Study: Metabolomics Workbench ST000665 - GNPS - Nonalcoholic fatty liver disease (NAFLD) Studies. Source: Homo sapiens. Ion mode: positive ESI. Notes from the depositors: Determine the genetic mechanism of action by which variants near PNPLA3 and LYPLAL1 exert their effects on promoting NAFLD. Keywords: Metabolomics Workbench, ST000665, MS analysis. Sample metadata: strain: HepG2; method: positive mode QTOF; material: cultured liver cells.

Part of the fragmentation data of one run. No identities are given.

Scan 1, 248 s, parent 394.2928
151.0283 100
150.0269 88
149.0234 72
394.2936 49
152.0310 33
169.0383 14
168.0366 9
282.1681 9
167.0349 8
281.1624 8
170.0430 6
71.0875 5
264.1565 4
72.0909 3
263.1563 3
377.2562 3
113.1332 3
121.0309 3

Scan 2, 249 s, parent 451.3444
59.0623 100
451.3437 86
60.0642 17
392.2783 4
61.0674 2

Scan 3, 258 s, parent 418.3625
401.3415 100
383.3312 31
365.3197 7
355.3364 2
358.2773 2
189.1282 2
175.1122 2
329.2799 2
157.0999 1
271.2068 1
253.1944 1
159.1167 1
229.1581 1
133.1005 1
257.1965 1

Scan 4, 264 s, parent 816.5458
816.5446 100
798.5464 11
675.5203 8
657.5060 6
639.4962 6
506.2328 5
184.0736 5
431.2158 3
780.5093 2
341.3039 2
505.2388 2
432.2158 2
339.2872 2
505.2192 2
386.2758 1
408.2549 1
755.4766 1
477.3569 1

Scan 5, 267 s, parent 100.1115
55.0574 100
83.0878 68
100.1144 52
53.0394 3

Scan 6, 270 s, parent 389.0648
195.0358 100
116.9682 30
371.0555 20
389.0656 7
134.9785 4
152.9894 2
329.0074 2

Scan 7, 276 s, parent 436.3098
436.3089 100
376.2882 60
394.3034 10
374.2703 6
149.0216 3
419.3087 3
98.9757 3
391.2890 2
242.2766 2
419.3251 1
315.9886 1
127.1457 1
113.0605 1
100.1138 1
375.0821 1
194.0874 1

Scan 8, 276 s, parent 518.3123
518.3115 100
360.3217 78
180.9777 16
391.0151 4
338.3439 2

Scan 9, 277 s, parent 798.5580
780.5491 100
798.5564 95
184.0730 26
657.5060 4
615.4944 4
639.5012 3
299.2585 2
780.6118 1

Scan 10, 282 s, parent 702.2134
702.2139 100
371.1015 62
355.0694 60
429.0863 44
445.1194 40
341.0171 29
281.0521 18
223.0636 15
667.1747 13
266.9976 11
297.0825 9
519.1349 5
207.0335 5
285.0147 3
315.0940 3
359.0252 2
503.0945 2
268.9775 2

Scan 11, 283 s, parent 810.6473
473.3171 100
621.4853 31
417.2541 30
361.1920 17
793.5084 7
184.0725 6
792.5511 6
385.2717 4
311.2565 4
309.2429 3
305.1297 3
625.5155 2
387.2897 2
751.5115 2
627.5026 1

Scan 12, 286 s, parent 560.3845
560.3849 100
473.3174 38
361.1931 34
417.2554 29
88.0771 13
305.1268 7
543.4291 3
287.1839 3
249.0646 3
195.0363 2
249.0724 2
558.5904 2
157.1004 1

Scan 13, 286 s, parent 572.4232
572.4213 100
473.3167 17
100.1127 13
361.1941 11
417.2542 9
305.1328 2
305.1220 1
83.0856 1

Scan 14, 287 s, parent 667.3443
667.3520 100
195.0358 70
622.3127 35
116.9679 8
566.2550 5
510.1865 4
621.3146 3
237.0844 1
152.9909 1
509.1905 1
434.1656 1
272.2062 1
184.0749 1
336.1840 1
582.3167 1

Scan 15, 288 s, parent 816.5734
195.0361 100
798.5618 61
184.0719 58
675.5204 45
657.5057 38
196.0406 25
341.3057 14
464.3101 11
116.9679 11
799.5296 9
317.2138 9
639.4914 7
479.3622 6
780.5020 5
395.3116 5
799.5756 5
655.4041 4
327.2446 4

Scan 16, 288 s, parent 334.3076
334.3058 100
317.2633 18
232.9812 14
140.0679 6
311.0072 5
293.0072 5
116.9689 5
251.0026 5
146.8674 4
81.0539 3

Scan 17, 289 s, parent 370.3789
59.0625 100
370.3747 40
352.3911 12
312.3258 11
353.3312 10
353.2717 6
282.3165 5
195.0280 5
100.1129 4
88.0811 2
335.2864 2
335.3355 2

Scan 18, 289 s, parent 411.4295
217.0176 100
100.1123 44
411.4285 25
149.0239 11
393.3466 10
232.9794 5
150.0267 5
393.3640 4
83.0865 3
394.2327 3
309.0254 3
195.0419 3
394.3196 2
217.0968 2
217.0740 2
135.1165 2
366.3190 2
293.0162 2

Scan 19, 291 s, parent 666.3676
666.3650 100
621.3094 90
509.1786 9
284.3275 4
453.1112 3
631.4860 3
621.2761 3
433.1755 2
360.3488 2
133.0880 2
271.2178 2
223.0560 2
89.0623 2
285.3349 1

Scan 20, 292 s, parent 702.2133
702.2104 100
355.0698 69
371.1005 61
429.0906 40
445.1205 37
341.0176 31
284.3330 25
281.0517 20
223.0639 15
667.1782 14
267.0007 12
297.0830 9
519.4478 7
519.1392 7
651.1564 6
207.0304 5
359.0355 4
463.1417 3

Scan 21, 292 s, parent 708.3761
708.3768 100
621.3140 18
88.0762 18
284.3519 9
184.0747 7
673.4855 6
355.0822 6
432.0791 5
648.2327 4

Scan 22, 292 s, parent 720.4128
720.4146 100
184.0736 24
100.1127 9
284.3328 9
535.4694 6
703.4690 3
535.4904 3
685.4988 3
185.0741 2
621.3043 2
702.5460 1
621.3195 1
86.0973 1
83.0858 1
185.0824 1
621.2894 1
564.3965 1
55.0548 1

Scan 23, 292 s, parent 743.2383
743.2391 100
602.4874 13
725.4824 12
59.0630 11
584.4528 10
683.5178 10
459.2424 9
405.2109 5
285.3357 4
284.3376 4
433.2271 4
725.5143 2

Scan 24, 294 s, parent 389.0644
195.0363 100
116.9680 32
371.0563 20
389.0660 6
134.9783 4
152.9890 2
329.0078 1

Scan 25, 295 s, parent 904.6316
904.6313 100
284.3310 57
627.5195 7
887.5406 4
578.5209 2
887.6265 2
844.5826 2
844.4935 2
626.5252 2
887.6559 1
844.4267 1

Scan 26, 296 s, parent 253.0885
195.0360 100
116.9680 81
59.0630 46
253.0893 9
134.9802 6
152.9883 4
88.9377 3
114.9520 3

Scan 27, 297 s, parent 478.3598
195.0356 100
284.3305 38
478.3586 20
116.9681 15
134.9777 3
152.9899 2

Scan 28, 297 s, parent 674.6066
284.3306 100
674.6031 21
184.0712 3
371.0550 2
195.0342 2
196.0378 2
286.3063 2
390.0641 1

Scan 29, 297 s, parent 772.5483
772.5474 100
184.0729 18
754.5352 14
713.4688 3
737.5142 1
631.4908 1
589.4701 1
613.5197 1

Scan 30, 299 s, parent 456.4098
421.3654 100
347.3278 94
284.3299 58
439.3952 37
329.3207 15
292.0160 11
286.3376 11
232.9885 10
398.3493 10
121.0981 9
95.0838 9
439.3773 9
161.1334 8
59.0636 8
439.3572 7
421.3855 7
396.3224 7
393.4113 7

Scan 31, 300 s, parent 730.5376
730.5317 100
312.3265 42
184.0732 18
589.4800 14
284.3292 3
340.2931 3
339.2919 2
571.4659 2
571.4840 2
312.2666 1
712.4874 1
712.4438 1
311.2596 1
712.5114 1
536.4627 1
313.2768 1
124.9972 1
166.0623 1

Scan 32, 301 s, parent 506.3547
312.3257 100
195.0356 24
506.3589 10
116.9685 4
311.3344 1

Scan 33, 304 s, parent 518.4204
518.4227 100
100.1132 53
83.0848 4
59.0626 2
324.3585 2

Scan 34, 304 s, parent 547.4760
547.4716 100
487.3337 24
427.0192 20
195.0348 14
313.2721 12
314.2719 8
431.2794 7
196.0349 5
375.2106 5
83.0848 4
324.9059 3
135.1201 2
59.0632 2
487.0659 2
487.3582 2
79.0593 2
445.0046 2
67.0574 1

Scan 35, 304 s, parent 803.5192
785.5969 100
184.0726 44
339.2901 27
803.5160 21
385.2729 11
185.0761 7
785.4931 5
662.5389 5
609.4675 4
644.5411 4
784.5833 4
786.5269 3
785.6420 3
662.4990 2
413.2711 2
377.3045 2
125.0043 2
475.2556 2

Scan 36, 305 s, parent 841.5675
841.5692 100
340.2927 82
341.2959 56
387.2803 47
824.5536 47
339.2891 46
386.2768 45
342.2994 29
385.2731 28
388.2864 24
824.5256 23
806.5359 21
788.5165 7
652.5338 7
184.0729 5
823.5753 5
806.5089 3
339.3181 3

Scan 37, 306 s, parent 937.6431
879.5849 100
937.6398 11
920.5343 3
919.5690 3
59.0615 2
184.0717 2
877.4298 2
875.3616 2
341.3084 1

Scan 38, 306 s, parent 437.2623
437.2657 100
59.0621 80
256.9665 60
420.3228 44
195.0380 26
149.0250 18
100.1125 15
243.0872 12
88.0777 12
338.3290 11
402.3494 8
419.3107 4
316.9897 3
295.2119 3

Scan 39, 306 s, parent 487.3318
487.3364 100
375.2082 70
431.2712 48
319.1454 25
427.0109 15
263.0795 11
232.9826 9
263.0919 8
324.9137 6
445.0353 2
293.2075 2
339.0368 1
148.8842 1
324.8997 1

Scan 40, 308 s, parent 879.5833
879.5788 100
602.5156 35
601.5104 19
600.5037 18
286.9907 16
862.5504 13
816.4323 6
623.1652 5
794.4357 4
520.4470 4
876.6841 3
538.1847 3
312.2659 3
819.4596 3
794.5266 2
386.2772 2
519.4429 2
861.6241 2

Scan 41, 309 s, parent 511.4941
511.4980 100
59.0620 29
453.4349 12
509.9149 6
284.3213 6
450.9814 4
217.0157 3
184.0699 3
390.9579 2

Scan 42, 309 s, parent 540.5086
453.4378 100
327.1971 46
523.4053 36
281.2898 32
198.1862 20
133.0838 18
312.3513 18
177.1021 17
299.3059 16
282.2782 14
355.0655 14
195.0416 12
504.3846 10
253.2738 9
215.2081 6
282.2907 5
253.2559 5
243.2408 4

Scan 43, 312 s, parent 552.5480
453.4445 100
358.3647 23
282.2778 21
198.1808 12
281.2935 11
534.4832 9
272.2974 8
284.3249 6
197.2039 5
435.4305 5
215.2120 5
262.2498 5
355.0654 4
195.0354 3
100.1130 3
535.4731 2
198.1670 2
371.1114 2

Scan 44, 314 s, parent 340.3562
340.3560 100
323.2724 23
273.2596 16
100.1138 15
195.0365 11
291.2603 10
193.0511 10
175.1506 9
323.2953 8
161.1307 4
83.0885 4
119.0912 3
57.0710 2
88.0784 2
60.0577 2
97.1006 1
85.0668 1

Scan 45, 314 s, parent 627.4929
195.0361 100
59.0621 25
116.9682 14
237.0858 13
391.4203 7
564.5320 4
116.9761 2

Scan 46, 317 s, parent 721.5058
549.4930 100
184.0749 37
721.5019 31
549.4700 29
467.3440 13
663.5145 10
195.0398 9
580.5096 6
549.5354 6
663.5392 4
237.2157 4
452.6977 4
618.4399 2

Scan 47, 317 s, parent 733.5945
675.5434 100
184.0732 41
657.5329 2
548.4723 1
592.4991 1

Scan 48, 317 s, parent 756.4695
738.5052 100
597.4884 90
615.4885 66
207.9992 49
313.2705 28
184.0734 27
698.5199 23
549.4929 16
515.4466 15
738.5405 12
669.4546 12
720.4803 12
615.5355 7
571.4608 7
754.0861 6
697.4447 6
639.4299 6
267.2066 6

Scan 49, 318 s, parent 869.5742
675.5410 100
184.0729 21
505.2292 3
811.6000 2
697.5284 2
657.5357 2
283.0191 1
609.4831 1
485.2553 1

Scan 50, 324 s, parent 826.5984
826.5900 100
808.5747 47
184.0721 14
643.5452 2
767.5012 2
185.0791 1
643.4445 1
766.4645 1
549.4810 1
667.5285 1
641.5092 1
632.4800 1
767.5316 1
768.5457 1
522.3513 1
723.5560 1
722.4554 1

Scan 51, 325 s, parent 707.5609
707.5536 100
648.4948 13
184.0738 11
524.5015 4
566.4907 4
595.4680 2
700.4718 2
518.4785 2
513.4405 2
494.4897 2
185.0769 2
368.3810 2
566.4759 1
648.4452 1
524.5264 1
372.3477 1
565.4838 1
474.4650 1

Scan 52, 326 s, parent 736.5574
678.5060 100
595.4711 81
184.0730 22
311.2590 8
551.4915 7
549.4862 1
550.4894 1

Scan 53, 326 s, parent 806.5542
788.5234 100
184.0732 92
748.5471 76
647.5038 38
665.5184 27
647.4639 25
745.4948 17
724.5374 16
563.3658 13
788.6088 11
665.4688 10
541.4752 10
270.3161 10
692.4550 9
604.3963 7
745.4608 7
340.2929 7
719.4783 7

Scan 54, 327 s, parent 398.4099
59.0625 100
398.4109 35
340.3595 29
380.3410 6
380.3815 3
380.2868 3
362.3792 3
356.9911 2
149.0211 2
381.3486 2
364.0105 2
338.9676 2
381.3830 1

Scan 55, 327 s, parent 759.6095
701.5574 100
184.0739 39
699.5367 13
618.5170 10
618.4521 4
716.4402 3
640.4669 3
600.5057 3
699.5720 2
741.5195 2
701.4654 2
185.0777 2
716.4793 2
516.4675 2
618.4766 1
124.9990 1
699.4076 1
269.2383 1

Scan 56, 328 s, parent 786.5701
786.5595 100
601.5170 83
728.5181 47
184.0731 18
768.5412 6
627.5253 4
600.5115 1
726.1958 1
701.4883 1
625.5114 1
350.2682 1

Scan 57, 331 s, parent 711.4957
652.4650 100
528.4727 64
699.5439 16
570.4688 14
704.5314 14
184.0747 8
522.4578 7
59.0637 7
701.5690 5
540.4690 4
652.5102 4
599.4804 4
146.9814 3
640.4583 3
339.2910 3
271.3104 3
676.5429 2
340.2887 2

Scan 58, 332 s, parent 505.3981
505.4012 100
59.0617 39
195.0336 7
59.0707 6
473.2222 3

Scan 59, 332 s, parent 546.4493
100.1123 100
546.4522 61
83.0875 8
184.0724 8
195.0353 7
352.3548 4
528.4366 4
270.3189 3
89.0575 2
352.3919 1

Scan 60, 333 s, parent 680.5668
551.4940 100
184.0734 13
550.4915 9
549.4889 9
185.0751 4
663.4857 4
186.0780 3

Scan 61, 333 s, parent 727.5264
668.4328 100
544.4398 64
522.4591 21
146.9812 17
184.0732 15
543.4370 13
667.4282 9
704.5248 5
725.1924 4
521.4511 3
725.1516 3

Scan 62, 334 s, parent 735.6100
550.4890 100
677.5567 79
184.0732 38
549.4851 13
623.5004 7
594.5256 4
727.5018 4
563.4828 3
185.0781 3
313.2739 3
717.5213 2
314.2783 2
544.4453 2
717.5523 2
563.5013 2
270.3131 2
496.3432 2
594.5428 1

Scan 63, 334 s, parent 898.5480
704.5215 100
898.5497 24
184.0731 12

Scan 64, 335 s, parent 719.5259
184.0737 100
712.5390 55
711.5399 53
528.4701 20
652.4619 18
716.5312 17
59.0633 17
185.0776 15
653.4789 8
543.4417 8
705.5363 6
578.5056 6
544.4474 6
529.4896 6
125.0004 3
186.0877 3

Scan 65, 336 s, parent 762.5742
704.5220 100
184.0734 21
762.5750 18
577.5135 1

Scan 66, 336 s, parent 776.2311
776.2330 100
355.0697 40
371.1019 37
445.1178 23
429.0925 22
281.0518 16
341.0193 16
503.1066 15
184.0724 13
741.1882 13
339.2894 11
593.4536 10
266.9992 10
717.4445 10
223.0646 7
340.2929 7
519.1352 6
297.0822 5

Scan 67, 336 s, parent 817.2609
817.2590 100
339.2874 41
364.2898 24
184.0716 17
363.2915 17
340.2920 15
800.5497 15
59.0631 11
758.5763 10
759.5674 9
730.5350 8
628.5347 8
799.6185 5
800.5758 3
799.5289 3
759.5837 3
798.6091 2
730.5649 2

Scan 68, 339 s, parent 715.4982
704.5211 100
184.0731 96
574.4819 24
680.5490 16
667.4286 16
543.4371 15
656.4346 14
698.5557 10
532.4438 10
146.9818 6
705.5287 6
518.4939 5
521.4584 5
572.4699 5
600.5061 4
573.4813 4
262.2533 4
699.5405 3

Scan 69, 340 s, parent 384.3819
384.3847 100
366.3732 12
282.3171 10
367.3738 6
293.1795 6
59.0518 5
280.3018 3
326.3384 3
298.3107 3
296.3219 2
311.1957 2
142.1245 1
296.2948 1
367.2664 1
57.0730 1
60.0511 1
367.3384 1
288.9292 1

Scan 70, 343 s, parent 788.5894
730.5359 100
184.0734 18
788.5904 17
603.5243 3

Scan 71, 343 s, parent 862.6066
804.5521 100
862.6030 19
184.0733 12
602.5200 4
520.5049 1
844.5980 1

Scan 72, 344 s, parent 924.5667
730.5364 100
924.5650 20
184.0735 11

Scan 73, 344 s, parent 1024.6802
1024.6709 100
1006.6631 76
520.5053 72
844.6133 18
538.5189 15
264.2689 12
862.6214 9
502.4957 8
682.5596 6
730.5361 5
700.5636 2
964.5126 2
490.4950 2
504.5083 1
282.2850 1
252.2664 1
184.0732 1

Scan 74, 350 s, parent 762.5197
577.5172 100
621.4858 67
762.5134 53
704.5172 6
184.0732 2
311.2569 1
341.3052 1
324.2526 1
